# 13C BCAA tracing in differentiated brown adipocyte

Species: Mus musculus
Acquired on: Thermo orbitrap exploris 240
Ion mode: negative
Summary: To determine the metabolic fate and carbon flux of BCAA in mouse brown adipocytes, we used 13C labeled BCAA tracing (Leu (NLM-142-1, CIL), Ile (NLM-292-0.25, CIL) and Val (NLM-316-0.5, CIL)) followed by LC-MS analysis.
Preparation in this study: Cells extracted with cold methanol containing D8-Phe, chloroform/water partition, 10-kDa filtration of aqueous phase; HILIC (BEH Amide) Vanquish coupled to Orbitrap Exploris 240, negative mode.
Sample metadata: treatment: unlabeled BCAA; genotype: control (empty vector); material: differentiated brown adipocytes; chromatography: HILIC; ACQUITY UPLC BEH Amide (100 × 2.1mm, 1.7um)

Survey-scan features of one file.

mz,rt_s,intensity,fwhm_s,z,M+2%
244.9981,178,2.0e5,21,-,-
309.1194,178,1.8e5,15,-,-
317.0994,178,1.6e5,7,-,-
163.0400,178,1.4e5,6,-,-
218.9887,178,1.2e5,15,-,-
165.0054,178,1.0e5,13,-,-
327.1664,178,8.0e4,10,-,-
240.0362,179,3.1e5,42,-,-
149.0278,179,2.8e5,10,-,-
127.0013,179,1.7e5,28,-,-
213.0744,179,1.6e5,13,-,-
198.0288,179,1.4e5,10,-,-
251.0775,179,9.2e4,8,-,-
241.0930,179,8.1e4,11,-,-
293.0549,180,3.5e5,8,1,27
366.9865,180,1.0e5,9,-,-
332.1466,180,8.5e4,12,-,-
257.0781,181,7.8e5,7,-,-
320.0738,181,6.6e5,8,1,-
279.0348,181,9.9e4,9,-,-
227.0538,182,1.7e5,6,-,-
143.0714,182,1.1e5,12,-,-
173.0819,182,8.3e4,12,-,-
99.0088,183,4.1e5,15,-,-
84.0091,183,2.5e5,27,-,-
251.0151,183,1.3e5,16,-,-
199.0381,183,1.2e5,13,-,-
91.0400,183,1.1e5,10,-,-
262.0570,183,9.4e4,20,-,-
199.0589,183,2.7e5,7,-,-
295.1036,183,1.9e5,7,-,-
169.0619,183,1.1e5,13,-,-
114.9362,183,8.4e4,6,-,-
135.0452,184,1.1e5,21,-,-
113.9914,184,1.0e5,16,-,-
202.0337,184,9.6e4,7,-,-
158.0611,185,1.8e5,35,1,-
245.1031,185,1.8e5,23,-,-
267.1087,185,1.2e5,11,-,-
365.1173,185,1.0e5,7,-,-
371.1110,185,1.0e5,15,-,-
434.9915,185,9.7e4,14,-,-
204.0666,186,8.6e5,8,1,-
141.0190,187,3.1e5,9,-,-
156.9909,187,2.8e5,16,-,-
389.1150,187,2.7e5,9,1,-
119.0170,187,2.4e5,17,-,-
243.0962,187,2.3e5,19,1,-
143.9915,187,1.6e5,13,-,-
485.1602,187,1.3e5,10,1,-
156.0014,187,1.2e5,26,-,-
235.9738,187,1.2e5,20,-,-
271.0760,187,9.1e4,7,-,-
114.9362,187,7.9e4,5,-,-
370.1075,187,7.0e5,15,-,-
287.0862,187,5.7e5,16,1,-
159.0299,187,4.9e5,19,1,-
71.0139,187,3.1e5,15,-,-
300.0397,187,2.3e5,16,-,-
392.0896,187,2.1e5,10,1,-
403.1000,187,2.0e5,9,-,-
166.0146,187,1.4e5,34,-,-
248.0803,187,8.4e4,11,-,-
265.0751,187,7.9e4,34,-,-
113.0245,188,2.4e5,20,-,-
223.0201,188,1.9e5,14,-,-
239.9702,188,1.2e5,21,-,-
72.0091,188,9.7e4,24,-,-
314.9280,188,8.0e4,13,-,-
149.0456,189,7.2e5,11,1,-
177.0405,189,6.4e5,23,-,-
209.0667,189,4.9e5,10,1,-
179.0381,189,3.5e5,20,-,-
131.0350,189,3.0e5,11,-,-
129.0194,189,2.0e5,23,-,-
232.9248,189,1.5e5,14,-,-
391.2851,189,8.7e4,8,1,-
157.0506,189,8.5e4,8,-,-
169.0506,189,8.1e4,7,-,-
184.9380,189,7.9e4,35,-,-
172.9579,190,5.7e5,13,-,-
99.0451,190,2.3e5,11,-,-
267.0908,190,1.4e5,21,-,-
344.1194,190,1.3e5,12,-,-
341.1450,190,1.3e5,9,-,-
418.0690,190,1.1e5,10,-,-
196.9943,190,1.0e5,14,-,-
254.9612,190,9.6e4,13,-,-
255.1138,190,8.8e4,6,-,-
232.9791,190,8.6e4,12,-,-
143.0350,190,7.9e4,11,-,-
217.0031,191,9.4e5,16,-,-
129.0558,191,7.0e5,13,1,-
106.0411,191,3.0e5,22,-,-
201.0257,191,1.5e5,20,-,-
109.0408,192,1.6e5,17,-,-
121.0507,192,1.5e5,7,-,-
181.0718,192,1.5e5,7,-,-
225.9269,192,1.2e5,30,-,-
235.1817,192,9.0e4,26,-,-
167.8365,192,2.4e5,4,-,-
209.9690,192,2.1e5,8,-,-
97.0659,192,1.8e5,7,-,-
187.0193,192,1.3e5,14,-,-
159.1027,192,1.2e5,9,-,-
204.9245,192,1.2e5,22,-,-
156.9986,192,8.7e4,29,-,-
185.0223,193,3.7e5,15,-,-
119.9470,194,1.2e6,7,-,-
121.9441,194,3.7e5,7,-,-
116.9725,194,3.5e5,7,-,-
365.0705,194,1.6e5,13,-,-
182.9500,194,1.4e5,5,-,-
177.9056,194,1.4e5,4,-,-
135.9210,194,1.1e5,7,-,-
118.9696,194,1.1e5,9,-,-
179.9027,194,1.0e5,5,-,-
209.9491,195,9.0e5,6,1,14
176.0387,195,8.4e5,7,-,-
247.0218,195,3.5e5,7,-,-
223.0824,195,2.8e5,7,-,-
173.0041,195,1.8e5,4,-,-
509.2888,195,1.8e5,4,-,-
124.9841,195,1.7e5,15,-,-
202.0941,195,1.5e5,2,-,-
171.8886,195,1.4e5,7,-,-
195.9453,195,1.4e5,6,-,-
192.9586,195,1.3e5,6,-,-
225.0260,195,1.2e5,4,-,-
208.8454,195,9.9e4,4,-,-
350.0812,195,9.0e4,13,-,-
173.8857,195,8.2e4,6,-,-
190.0258,195,8.1e4,32,-,-
237.1013,195,8.1e4,6,-,-
304.1128,196,6.0e5,4,1,-
341.0728,196,4.3e5,4,1,40
317.1011,196,4.1e5,7,1,27
128.9992,196,3.4e5,7,-,-
152.8837,196,3.1e5,5,-,-
150.8867,196,3.0e5,5,-,-
165.0768,196,3.0e5,7,-,-
260.0348,196,2.8e5,7,-,-
226.0125,196,2.6e5,12,-,-
130.9963,196,2.2e5,6,-,-
161.0357,196,1.6e5,11,-,-
321.0917,196,1.4e5,5,-,-
210.8423,196,1.2e5,6,-,-
340.0888,196,1.2e5,4,-,-
228.0282,196,1.1e5,16,-,-
301.0698,196,1.1e5,4,-,-
223.0289,196,1.1e5,6,-,-
154.8808,196,1.1e5,5,-,-
199.0018,196,1.1e5,13,-,-
214.0292,196,1.0e5,27,-,-
229.0121,196,9.6e4,14,-,-
228.0096,196,9.6e4,10,-,-
220.9711,196,9.1e4,7,-,-
329.1529,196,8.9e4,10,-,-
114.9363,196,8.6e4,12,-,-
268.8012,196,8.0e4,6,-,-
96.9221,196,4.4e5,7,-,-
130.9573,196,4.1e5,8,-,-
498.2896,196,3.9e5,5,1,-
110.8991,196,3.8e5,9,-,-
332.0593,196,3.2e5,14,-,-
182.9301,196,2.7e5,6,-,-
96.9698,196,2.5e5,12,-,-
163.8403,196,2.5e5,12,-,-
165.8373,196,2.1e5,12,-,-
132.9544,196,1.5e5,10,-,-
98.9668,196,9.4e4,12,-,-
184.9273,196,8.7e4,7,-,-
173.8291,196,8.4e4,12,-,-
193.0256,196,8.3e4,23,-,-
167.8367,197,5.8e5,16,-,-
108.9020,197,5.8e5,9,-,-
169.8337,197,4.7e5,17,-,-
146.8668,197,3.0e5,8,-,-
144.8697,197,2.5e5,10,-,-
173.0042,197,1.8e5,10,-,-
148.8639,197,1.2e5,10,-,-
323.1073,198,9.3e5,3,1,-
142.9729,198,5.2e5,3,-,-
279.0310,198,5.0e5,7,-,-
359.0834,198,3.1e5,4,-,-
118.0010,198,3.0e5,13,-,-
481.2574,198,1.9e5,3,-,-
367.0451,198,1.8e5,7,-,-
202.0685,198,1.3e5,3,-,-
334.0563,198,1.2e5,20,-,-
369.0607,198,1.0e5,7,-,-
155.9112,198,1.0e5,10,-,-
287.0905,198,8.0e4,10,-,-
195.9762,199,6.9e5,4,-,-
127.0168,199,6.8e5,7,-,-
193.9791,199,5.7e5,4,-,-
116.0040,199,4.2e5,12,-,-
129.0139,199,2.6e5,14,-,-
171.0042,199,1.7e5,12,-,-
303.0833,199,1.6e5,8,-,-
